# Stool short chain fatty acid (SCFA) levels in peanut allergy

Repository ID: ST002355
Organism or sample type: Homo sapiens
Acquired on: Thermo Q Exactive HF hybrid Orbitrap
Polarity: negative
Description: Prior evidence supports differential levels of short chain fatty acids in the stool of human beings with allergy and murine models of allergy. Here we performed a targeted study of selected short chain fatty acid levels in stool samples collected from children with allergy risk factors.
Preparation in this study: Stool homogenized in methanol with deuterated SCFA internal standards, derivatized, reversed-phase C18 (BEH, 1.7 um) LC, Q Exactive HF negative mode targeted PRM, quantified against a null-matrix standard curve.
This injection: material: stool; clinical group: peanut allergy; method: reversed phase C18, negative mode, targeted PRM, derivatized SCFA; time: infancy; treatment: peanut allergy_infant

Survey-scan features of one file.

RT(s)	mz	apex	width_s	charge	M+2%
519	441.0783	8.5e3	3	-	-
519	287.9131	4.7e3	15	-	-
519	483.9974	2.8e4	4	-	-
519	485.9951	2.1e4	5	-	-
519	445.0654	1.3e4	3	-	-
519	467.0328	7.6e3	4	-	-
519	436.0867	6.0e3	3	-	-
520	310.1605	9.5e3	3	-	-
520	409.0676	7.5e3	3	-	-
520	234.0521	6.4e3	3	-	-
520	207.9758	5.3e3	28	-	-
520	160.8920	4.7e3	14	-	-
520	447.2221	1.6e4	15	-	-
520	426.0841	9.6e3	3	-	-
520	363.8764	5.8e3	9	-	-
520	209.8336	5.8e3	40	-	-
520	354.8961	5.0e3	5	-	-
520	188.8872	4.9e3	15	-	-
520	290.9495	4.7e3	2	-	-
521	196.9465	8.8e3	3	-	-
521	249.9051	5.7e3	27	-	-
521	241.1325	9.7e3	3	-	-
521	317.8926	5.3e3	56	-	-
521	284.9323	5.2e3	48	-	-
522	420.8603	5.0e3	30	-	-
522	219.0662	7.1e3	3	-	-
522	451.2711	6.6e3	3	-	-
522	192.9707	5.1e3	2	-	-
522	215.8683	2.7e4	59	-	-
522	385.8805	4.6e3	6	-	-
522	327.9744	1.3e4	60	-	-
522	199.8989	8.6e3	3	-	-
522	481.8775	7.2e3	58	-	-
523	339.9105	7.1e3	12	-	-
523	333.8953	6.2e3	4	-	-
523	166.0139	5.9e3	20	-	-
523	414.1573	5.7e3	2	-	-
523	171.0194	5.7e3	12	-	-
523	187.8732	4.8e3	8	-	-
523	153.9811	5.6e3	5	-	-
523	174.9983	5.2e3	3	-	-
523	207.9184	4.8e3	4	-	-
523	237.9077	4.8e3	14	-	-
523	176.8836	4.7e3	17	-	-
523	468.8974	4.7e3	4	-	-
523	189.0528	5.1e3	3	-	-
523	240.9031	4.7e3	4	-	-
523	239.1290	4.6e3	6	-	-
524	198.0929	1.8e4	3	1	-
524	375.8785	2.1e4	61	-	-
525	174.9965	2.2e4	13	-	-
525	210.9293	4.9e3	6	-	-
525	365.9027	4.7e3	3	-	-
525	253.9038	4.6e3	3	-	-
525	181.0157	1.1e4	13	-	-
525	166.9548	5.0e3	9	-	-
525	434.8735	4.7e3	5	-	-
525	211.0974	1.0e4	19	-	-
525	223.9020	7.4e3	29	-	-
525	182.9455	7.1e3	4	-	-
525	199.8987	6.6e3	6	-	-
525	274.9607	5.3e3	9	-	-
525	433.8374	4.9e3	30	-	-
525	471.2431	1.7e4	3	-	-
525	316.8750	5.7e3	4	-	-
526	356.1121	1.0e4	3	-	-
526	308.9075	5.2e3	23	-	-
526	328.8950	4.6e3	10	-	-
526	219.9311	5.9e3	32	-	-
526	419.1080	5.7e3	2	-	-
526	290.9496	5.6e3	5	-	-
526	194.9663	4.6e3	22	-	-
527	236.0678	8.6e3	3	-	-
527	166.9260	7.1e3	17	-	-
527	321.1923	5.1e3	7	-	-
527	174.9138	2.1e4	3	-	-
527	196.9215	1.1e4	52	-	-
527	199.8991	8.8e3	4	-	-
527	363.8701	8.7e3	6	-	-
527	193.0615	6.8e3	3	-	-
527	295.9057	5.5e3	8	-	-
527	248.8918	4.7e3	3	-	-
527	445.8323	4.6e3	6	-	-
527	165.8937	1.3e4	58	-	-
527	416.8475	5.2e3	32	-	-
528	305.9180	1.3e4	59	-	-
528	174.0015	8.9e3	30	-	-
528	449.0894	8.3e3	3	-	-
528	159.8932	4.9e3	11	-	-
528	214.9485	4.6e3	11	-	-
529	470.2054	7.0e3	4	-	-
529	183.9126	4.9e3	13	-	-
529	391.8974	5.0e3	15	-	-
529	267.8734	8.0e3	3	-	-
529	233.9666	7.5e3	3	-	-
530	280.9386	5.8e3	25	-	-
530	216.9665	5.0e3	3	-	-
530	455.0967	1.2e4	3	-	-
530	469.9137	9.3e3	25	-	-
530	292.0944	5.4e3	2	-	-
530	191.1073	4.9e3	5	-	-
531	165.9300	5.7e3	9	-	-
531	174.9969	2.1e4	6	-	-
531	436.8778	1.7e4	62	-	-
531	235.9909	1.2e4	5	-	-
531	181.0161	1.0e4	5	-	-
531	191.9310	6.8e3	21	-	-
531	333.8951	5.7e3	2	-	-
531	227.9668	5.6e3	29	-	-
531	363.8891	5.5e3	7	-	-
531	278.9714	4.9e3	22	-	-
531	339.8850	8.6e3	24	-	-
531	339.9117	7.0e3	10	-	-
531	369.9473	5.6e3	1	-	-
531	164.8963	4.7e3	3	-	-
532	472.1594	1.9e4	2	-	-
532	199.8992	1.0e4	3	-	-
532	271.9022	5.7e3	29	-	-
532	198.9222	5.3e3	3	-	-
532	237.9076	4.7e3	4	-	-
532	174.9149	2.0e4	2	-	-
532	292.8708	4.6e3	7	-	-
533	380.9234	5.0e3	8	-	-
533	174.9974	1.7e4	2	-	-
533	235.9906	1.1e4	3	-	-
533	181.0160	8.4e3	3	-	-
534	174.9957	1.5e4	2	-	-
534	321.9430	7.6e3	31	-	-
534	316.8750	5.2e3	17	-	-
534	222.9616	8.7e3	59	-	-
534	322.1413	5.1e3	1	-	-
535	339.9102	7.5e3	8	-	-
535	363.8763	6.2e3	16	-	-
535	365.8894	7.6e3	3	-	-
535	289.8906	5.1e3	8	-	-
535	160.8920	5.0e3	4	-	-
535	180.9295	9.7e3	6	-	-
535	256.9209	5.3e3	7	-	-
535	248.8912	5.1e3	5	-	-
536	389.8923	6.4e3	24	-	-
536	386.8629	4.8e3	8	-	-
536	382.9121	4.6e3	30	-	-
536	342.8254	4.6e3	5	-	-
536	420.8419	2.3e4	61	-	-
536	382.8621	7.3e3	26	-	-
536	460.8577	5.5e3	4	-	-
536	261.9200	5.1e3	39	-	-
536	464.1179	2.3e4	3	-	-
536	250.1451	8.9e3	59	-	-
536	430.8618	7.6e3	59	-	-
536	469.1096	6.3e3	2	-	-
536	439.0962	6.1e3	2	-	-
536	437.0990	1.7e4	2	-	-
536	324.1730	1.1e4	3	-	-
536	240.9030	5.4e3	13	-	-
536	243.0125	4.8e3	1	-	-
537	222.9836	5.0e3	25	-	-
537	295.8821	5.7e3	20	-	-
537	174.9964	2.2e4	14	-	-
537	181.0157	1.1e4	14	-	-
537	452.1948	7.1e3	3	-	-
537	263.8897	5.1e3	19	-	-
537	166.0139	4.9e3	14	-	-
538	237.1109	2.2e4	5	-	-
538	187.9414	1.4e4	60	-	-
538	221.9028	9.7e3	37	-	-
538	234.9343	6.6e3	52	-	-
538	305.0987	6.5e3	4	-	-
538	355.8558	5.6e3	31	-	-
538	207.9839	5.5e3	17	-	-
538	321.1923	4.9e3	1	-	-
538	301.0310	4.9e3	6	-	-
538	391.8975	4.9e3	3	-	-
539	334.1026	1.0e4	4	-	-
539	421.8431	4.6e3	5	-	-
539	329.1107	9.7e3	3	-	-
539	323.9008	5.9e3	41	-	-
539	390.8751	1.3e4	59	-	-
539	348.8597	5.2e3	4	-	-
539	267.8872	4.7e3	12	-	-
540	355.8618	4.7e3	6	-	-
540	229.9373	7.9e3	23	-	-
540	239.1290	5.2e3	25	-	-
540	215.0097	1.8e4	1	-	-
540	281.0032	8.9e3	14	-	-
540	341.1260	6.6e3	2	-	-
540	159.9384	4.9e3	2	-	-
540	219.9500	1.6e4	60	-	-
540	235.9948	7.8e3	6	-	-
540	377.2187	6.6e3	12	-	-
540	290.9495	5.1e3	13	-	-
541	309.8569	1.2e4	59	-	-
541	166.9260	6.5e3	7	-	-
541	191.9303	6.2e3	15	-	-
541	287.0790	1.2e4	3	-	-
541	183.9127	6.0e3	8	-	-
541	301.9347	5.9e3	35	-	-
542	268.0765	4.6e3	2	-	-
542	456.8796	4.6e3	4	-	-
542	333.8955	7.2e3	20	-	-
542	164.8966	5.8e3	3	-	-
542	301.0310	4.8e3	3	-	-
542	193.9318	7.5e3	54	-	-
542	441.8933	5.3e3	16	-	-
542	168.0020	5.0e3	5	-	-
542	492.8064	4.8e3	16	-	-
543	453.9273	5.1e3	4	-	-
543	288.9370	9.5e3	7	-	-
543	460.8576	4.8e3	12	-	-
543	320.8913	1.5e4	60	-	-
543	318.8754	8.4e3	20	-	-
543	176.8836	6.8e3	25	-	-
544	174.9975	1.9e4	1	-	-
544	164.8968	5.9e3	3	-	-
544	177.9517	5.7e3	22	-	-
545	299.1493	5.2e3	18	-	-
545	157.0863	5.0e3	30	-	-
545	226.9003	4.7e3	8	-	-
545	444.8919	6.2e3	14	-	-
545	344.9796	1.2e4	9	-	-
545	230.9000	6.4e3	19	-	-
545	277.9068	5.5e3	6	-	-
545	189.0529	4.9e3	4	-	-
546	401.1222	1.6e4	4	-	-
546	214.0185	1.4e4	24	-	-
546	235.9903	1.3e4	14	-	-
546	290.9495	5.0e3	9	-	-
546	452.1948	8.8e3	3	-	-
546	243.0103	6.0e3	13	-	-
546	237.9077	4.8e3	13	-	-
546	299.0268	5.5e3	2	-	-
546	164.0459	6.8e3	13	-	-
546	278.9714	5.6e3	6	-	-
546	247.1676	4.7e3	2	-	-
547	297.9933	7.9e3	22	-	-
547	442.1489	5.5e3	3	-	-
547	366.8880	5.0e3	6	-	-
547	298.1567	1.8e4	26	-	-
547	207.8365	1.4e4	59	-	-
547	344.0494	5.9e3	4	-	-
547	171.0194	5.8e3	2	-	-
547	280.1314	5.4e3	3	-	-
548	255.9511	1.4e4	61	-	-
548	246.1579	9.8e3	3	-	-
548	291.1666	7.3e3	4	-	-
548	410.8786	6.2e3	8	-	-
548	342.0518	1.0e4	3	-	-
548	334.8811	5.8e3	37	-	-
548	263.8897	5.3e3	10	-	-
548	156.8945	5.2e3	7	-	-
548	329.8389	1.1e4	46	-	-
548	199.0021	5.6e3	16	-	-
548	256.9209	4.7e3	3	-	-
548	243.1481	1.1e4	3	-	-
548	336.8565	5.8e3	48	-	-
548	358.8615	4.9e3	7	-	-
549	233.9468	1.3e4	60	-	-
549	362.9416	8.1e3	6	-	-
549	307.1505	6.7e3	3	-	-
549	207.9185	5.7e3	2	-	-
549	174.9975	1.6e4	1	-	-
549	443.2579	1.5e4	3	1	-
549	465.2398	8.5e3	2	-	-
549	231.9556	4.8e3	11	-	-
549	210.9296	5.7e3	4	-	-
549	435.8947	4.6e3	9	-	-
550	235.9902	1.0e4	5	-	-
550	438.8747	8.9e3	8	-	-
550	244.9397	7.6e3	58	-	-
550	209.9212	7.3e3	11	-	-
550	159.8932	4.7e3	8	-	-
550	174.9959	1.8e4	5	-	-
550	164.8969	5.8e3	2	-	-
550	277.9069	5.1e3	2	-	-
550	190.9469	1.7e4	34	-	-
550	152.0345	8.8e3	6	-	-
550	159.9384	5.1e3	3	-	-
550	311.8524	4.8e3	4	-	-
550	322.8872	2.0e4	68	-	-
550	413.8899	1.2e4	60	-	-
550	318.0286	8.5e3	2	-	-
550	194.9663	5.6e3	9	-	-
550	243.0105	5.4e3	4	-	-
550	321.1573	5.3e3	2	-	-
550	166.9548	4.9e3	21	-	-
551	209.0849	1.2e4	2	-	-
551	242.8755	9.0e3	4	-	-
551	495.8469	8.9e3	11	-	-
551	280.9386	5.4e3	8	-	-
551	218.9702	5.3e3	31	-	-
551	160.9348	1.5e4	35	-	-
551	174.9259	9.2e3	55	-	-
551	322.9048	8.5e3	9	-	-
551	228.9635	6.1e3	2	-	-
551	290.8739	5.8e3	15	-	-
551	449.0149	2.2e4	3	-	-
551	381.0272	1.2e4	2	-	-
551	296.8907	8.4e3	34	-	-
551	316.0306	8.4e3	3	-	-
551	370.9983	7.1e3	2	-	-
551	338.0300	6.8e3	2	-	-
551	354.0406	5.8e3	2	-	-
552	212.9107	9.3e3	5	-	-
552	272.9446	5.3e3	11	-	-
552	342.8734	5.2e3	2	-	-
552	311.1692	2.1e4	35	-	-
552	314.8744	1.4e4	60	-	-
552	192.9707	5.6e3	12	-	-
552	350.0975	2.0e4	3	-	-
552	201.9058	1.1e4	42	-	-
552	223.9020	7.6e3	4	-	-
552	222.8859	5.9e3	30	-	-
552	207.8775	5.1e3	7	-	-
552	444.8919	4.8e3	3	-	-
552	227.9669	4.7e3	2	-	-
552	261.8513	2.2e4	60	-	-
552	482.8780	7.0e3	6	-	-
553	482.2729	2.3e4	2	-	-
553	365.1410	1.5e4	20	-	-
553	458.8625	1.0e4	2	-	-
553	212.0199	8.9e3	3	-	-
553	308.9167	2.2e4	62	-	-
553	464.8793	1.3e4	7	-	-
553	370.0259	2.3e4	6	-	-
554	463.8967	1.7e4	2	-	-
554	292.1634	2.2e4	4	-	-
555	386.0891	3.0e4	5	-	-
555	420.9075	2.6e4	7	-	-
555	448.0424	2.3e4	4	-	-
555	343.1379	2.1e4	3	-	-
555	379.9226	1.8e4	2	-	-
555	284.1319	3.0e4	3	-	-
555	309.1542	2.9e4	6	-	-
555	337.0577	2.8e4	6	-	-
555	479.2119	2.8e4	3	-	-
555	456.0761	2.6e4	5	-	-
555	229.1654	2.6e4	4	-	-
555	174.9964	2.0e4	5	-	-
555	388.0883	2.0e4	4	-	-
556	232.9319	2.5e4	5	-	-
556	372.0231	2.1e4	3	-	-
557	346.0471	1.5e4	2	-	-
558	442.8947	2.1e4	5	-	-
558	393.1726	1.9e4	14	-	-
558	180.9299	1.2e4	6	-	-
558	171.0269	2.2e4	13	-	-
558	226.9180	1.8e4	12	-	-
558	390.8752	1.5e4	12	-	-
558	379.2345	1.1e4	11	-	-
558	352.9199	8.6e3	5	-	-
558	297.9012	2.0e4	13	-	-
558	188.9328	1.3e4	11	-	-
558	182.9211	1.2e4	11	-	-
558	224.9214	1.1e4	11	-	-
558	171.1021	1.1e4	2	-	-
558	181.0151	8.4e3	1	-	-
558	256.9553	2.1e4	12	-	-
558	221.9028	9.2e3	8	-	-
558	209.0851	9.0e3	5	-	-
558	163.9407	8.8e3	10	-	-
558	228.9603	5.7e3	10	-	-
559	320.8914	1.9e4	13	-	-
559	180.9230	1.4e4	4	-	-
559	277.8771	1.0e4	11	-	-
559	316.8877	8.0e3	3	-	-
559	370.9984	7.8e3	2	-	-
559	333.8954	5.8e3	10	-	-
559	362.8763	2.1e4	13	-	-
559	170.9849	1.6e4	12	-	-
559	208.0613	1.4e4	9	-	-
559	381.0272	1.4e4	3	-	-
559	209.9352	1.2e4	2	-	-
559	332.9226	1.1e4	8	-	-
559	182.9881	7.9e3	5	-	-
559	489.8719	7.6e3	10	-	-
559	366.9314	7.5e3	3	-	-
559	316.0307	6.9e3	2	-	-
559	310.1643	6.1e3	4	-	-
559	218.9703	5.1e3	1	-	-
559	449.0149	2.2e4	3	-	-
559	174.9971	1.9e4	1	-	-
559	205.8395	1.5e4	10	-	-
559	399.9206	1.1e4	11	-	-
559	400.9101	9.3e3	2	-	-
559	199.8990	9.1e3	5	-	-
559	338.0299	8.4e3	3	-	-
560	350.0975	2.1e4	3	-	-
560	224.9993	1.8e4	13	-	-
560	189.9207	1.6e4	12	-	-
560	413.8900	1.2e4	12	-	-
560	356.9415	8.5e3	10	-	-
560	339.9117	8.5e3	3	-	-
560	296.8907	8.0e3	10	-	-
560	495.8469	7.6e3	9	-	-
560	239.0149	7.5e3	8	-	-
560	336.0011	7.0e3	2	-	-
560	264.9096	6.7e3	9	-	-
560	219.9312	5.8e3	9	-	-
560	280.9386	5.4e3	1	-	-
560	433.8718	2.8e4	14	-	-
